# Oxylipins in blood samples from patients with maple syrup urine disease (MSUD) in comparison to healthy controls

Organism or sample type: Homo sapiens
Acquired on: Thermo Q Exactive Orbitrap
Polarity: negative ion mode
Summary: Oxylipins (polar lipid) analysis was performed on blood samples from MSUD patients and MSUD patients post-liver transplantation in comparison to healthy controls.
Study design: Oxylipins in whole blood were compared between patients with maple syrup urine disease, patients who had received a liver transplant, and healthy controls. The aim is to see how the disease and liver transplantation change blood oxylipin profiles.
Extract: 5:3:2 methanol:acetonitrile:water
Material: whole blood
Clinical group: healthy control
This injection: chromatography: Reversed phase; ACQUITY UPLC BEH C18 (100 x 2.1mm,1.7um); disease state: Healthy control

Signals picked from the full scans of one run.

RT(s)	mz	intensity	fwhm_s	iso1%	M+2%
334	656.341	1.3e5	7	-	-
334	174.860	9.8e4	11	-	-
334	644.393	9.0e4	4	41	-
334	662.404	8.7e4	5	35	-
334	439.208	8.6e4	2	-	-
334	660.388	6.8e4	4	-	-
334	632.394	6.4e4	5	-	-
334	628.398	6.3e4	3	-	-
334	439.273	5.7e4	4	-	-
334	732.445	6.4e4	3	-	-
334	630.303	4.9e4	3	-	-
334	209.849	4.7e4	10	-	-
334	607.474	1.2e5	2	42	-
334	349.239	1.2e5	3	-	-
334	660.353	8.1e4	3	40	-
334	339.210	6.5e4	3	-	-
334	259.242	5.7e4	2	-	-
334	387.194	4.4e4	1	-	-
334	629.456	4.4e4	1	-	-
335	491.375	4.6e4	8	-	-
335	708.446	4.5e5	4	43	11
335	626.331	2.7e5	4	37	-
335	573.452	2.2e5	4	43	-
335	582.378	9.2e4	3	47	-
335	681.297	7.1e4	3	-	-
335	620.357	3.9e5	4	34	-
335	668.378	3.5e5	4	38	-
335	648.352	3.2e5	3	39	-
335	606.378	2.5e5	5	39	-
335	680.378	2.2e5	3	33	-
335	644.318	1.5e5	3	32	-
335	650.404	1.4e5	3	37	-
335	395.257	1.1e5	3	25	-
335	152.995	1.0e5	4	-	-
335	626.383	9.7e4	3	46	-
335	564.335	8.8e4	4	29	-
335	349.259	8.3e4	3	-	-
335	131.076	7.3e4	3	-	-
335	589.285	7.1e4	6	88	-
335	778.452	6.6e4	4	-	-
335	589.447	6.2e4	2	101	-
335	736.404	6.2e4	9	-	-
335	597.366	6.1e4	3	-	-
335	624.225	4.7e4	2	-	-
335	592.289	4.7e4	3	-	-
335	614.267	4.5e4	3	-	-
335	479.338	4.4e4	3	-	-
336	718.394	3.3e5	4	42	-
336	437.267	2.6e5	3	22	-
336	539.432	3.8e5	2	33	-
336	463.343	8.6e4	3	34	-
336	683.340	5.9e4	5	-	-
337	747.530	2.8e5	4	44	13
337	563.335	2.6e5	3	-	-
337	591.463	1.7e5	5	41	-
337	538.315	1.0e5	3	-	-
337	582.293	4.8e4	8	-	-
337	630.378	1.2e5	4	42	-
337	401.290	6.2e4	3	-	-
337	179.859	5.3e4	10	-	-
337	636.352	3.6e5	4	31	-
337	670.410	4.8e4	6	-	-
338	552.367	2.4e5	2	29	-
338	212.849	8.5e4	3	-	-
338	635.526	5.5e4	1	-	-
338	723.372	5.3e4	3	54	-
338	210.848	5.3e4	10	-	-
338	654.362	5.1e4	3	-	-
338	347.220	3.9e5	3	19	-
338	674.367	3.2e5	3	39	-
338	786.493	1.8e5	8	44	-
338	715.368	1.6e5	3	49	-
338	678.362	1.5e5	3	39	-
338	746.425	1.4e5	2	45	-
338	581.455	1.3e5	2	39	-
338	744.410	1.2e5	3	34	-
338	177.859	1.2e5	3	-	-
338	640.397	1.2e5	2	31	-
338	788.507	8.7e4	8	55	-
338	734.461	8.6e4	3	61	-
338	668.342	7.1e4	3	-	-
338	611.509	7.1e4	3	46	-
338	135.893	6.1e4	4	-	-
338	696.408	6.1e4	2	-	-
338	454.114	5.3e4	2	-	-
338	768.481	5.1e4	11	-	-
338	448.352	4.6e4	13	-	-
338	757.414	2.3e5	3	44	-
338	136.890	2.0e5	3	-	-
338	548.335	1.5e5	4	29	-
338	180.859	1.4e5	10	-	-
338	634.336	1.4e5	3	38	-
338	280.220	1.3e5	2	-	-
338	479.283	1.2e5	2	32	-
338	465.358	1.2e5	6	46	-
338	688.383	1.1e5	3	41	-
338	379.158	1.0e5	2	-	-
338	383.316	8.9e4	2	-	-
338	411.148	8.6e4	2	-	-
338	793.415	7.4e4	3	37	-
338	652.398	7.2e4	2	-	-
338	182.861	6.9e4	9	-	-
338	176.858	6.5e4	10	-	-
338	367.264	6.5e4	1	-	-
338	455.113	6.0e4	2	-	-
338	363.195	5.2e4	3	-	-
338	315.210	5.0e4	2	-	-
338	565.447	4.7e4	8	-	-
338	566.347	4.7e4	3	-	-
339	550.315	1.4e5	3	29	-
339	285.244	1.3e5	2	-	-
339	421.332	1.0e5	9	27	-
339	178.858	8.8e4	12	-	-
339	457.113	8.0e4	2	-	-
339	280.249	7.9e4	3	-	-
339	662.368	7.7e4	3	-	-
339	379.269	6.4e4	45	31	-
339	421.272	5.7e4	2	-	-
339	485.349	4.7e4	5	-	-
339	682.357	2.3e5	3	30	-
339	694.393	2.0e5	3	28	-
339	620.393	1.1e5	3	31	-
339	644.393	8.0e4	3	34	-
339	788.617	7.2e4	2	53	-
339	666.397	6.0e4	2	-	-
339	509.385	5.3e4	3	-	-
339	652.421	4.7e4	3	-	-
339	473.282	4.1e5	3	29	7
339	581.288	1.1e5	6	58	-
339	580.362	1.0e5	3	37	-
339	658.409	6.7e4	4	36	-
339	745.503	4.7e4	7	-	-
340	710.425	2.4e5	2	43	17
340	582.378	2.1e5	2	30	-
340	700.384	1.9e5	2	38	-
340	784.477	1.4e5	5	57	-
340	794.497	8.4e4	4	-	-
340	656.394	7.7e4	3	35	-
340	513.416	7.4e4	3	-	-
340	782.520	5.9e4	2	-	-
340	588.367	5.0e4	2	-	-
340	494.361	4.7e4	3	-	-
340	349.260	1.3e5	3	19	-
340	433.332	1.1e5	6	29	-
340	622.409	9.6e4	3	31	-
340	580.398	6.8e4	2	31	-
340	652.344	5.7e4	4	-	-
340	686.367	4.9e4	4	-	-
340	648.388	4.5e4	4	-	-
340	299.259	2.7e5	3	18	-
341	386.274	3.4e5	3	-	-
341	590.347	4.8e4	5	-	-
342	451.343	2.0e5	2	30	-
342	739.368	1.1e5	5	40	-
342	540.435	1.0e5	3	16	-
342	676.383	6.8e4	3	36	-
342	499.364	5.3e4	5	35	-
342	283.228	5.3e4	4	-	-
342	604.362	2.3e5	4	30	-
342	634.409	1.1e5	3	38	-
342	390.269	6.5e4	3	21	-
342	564.369	5.4e4	3	-	-
342	541.374	5.1e4	3	36	-
342	356.263	4.7e4	4	28	-
342	267.233	4.7e5	3	18	-
342	590.383	2.7e5	3	33	-
342	466.331	2.3e5	2	28	-
342	393.301	1.3e5	3	26	-
342	688.383	1.1e5	3	37	-
342	341.306	7.5e4	3	21	-
342	490.331	7.2e4	3	22	-
342	614.383	6.1e4	4	44	-
342	511.364	5.9e4	3	30	-
342	511.400	4.7e4	5	38	-
343	329.249	4.4e5	2	23	-
343	664.384	2.4e5	3	35	9
343	692.378	1.8e5	4	39	-
343	648.352	1.1e5	3	-	-
343	493.390	1.0e5	7	31	-
343	479.374	9.9e4	3	31	-
343	341.270	8.4e4	2	18	-
343	525.380	7.7e4	3	30	-
343	413.291	4.4e4	3	-	-
345	313.239	7.4e4	4	18	-
345	632.394	6.9e4	4	34	-
345	772.513	1.4e5	4	43	-
345	447.348	1.4e5	13	-	-
345	746.498	1.1e5	4	49	10
345	567.463	4.9e4	3	35	-
345	423.348	4.5e4	7	-	-
346	299.259	3.8e5	3	19	-
346	770.498	1.1e5	4	40	-
346	596.393	8.5e4	3	29	-
346	473.364	6.7e4	4	30	-
346	678.399	1.7e5	3	36	6
346	323.220	6.1e4	2	-	-
346	744.482	4.9e4	4	29	-
346	535.304	4.7e4	3	35	-
347	511.473	2.1e5	2	33	-
347	301.238	1.4e5	2	16	-
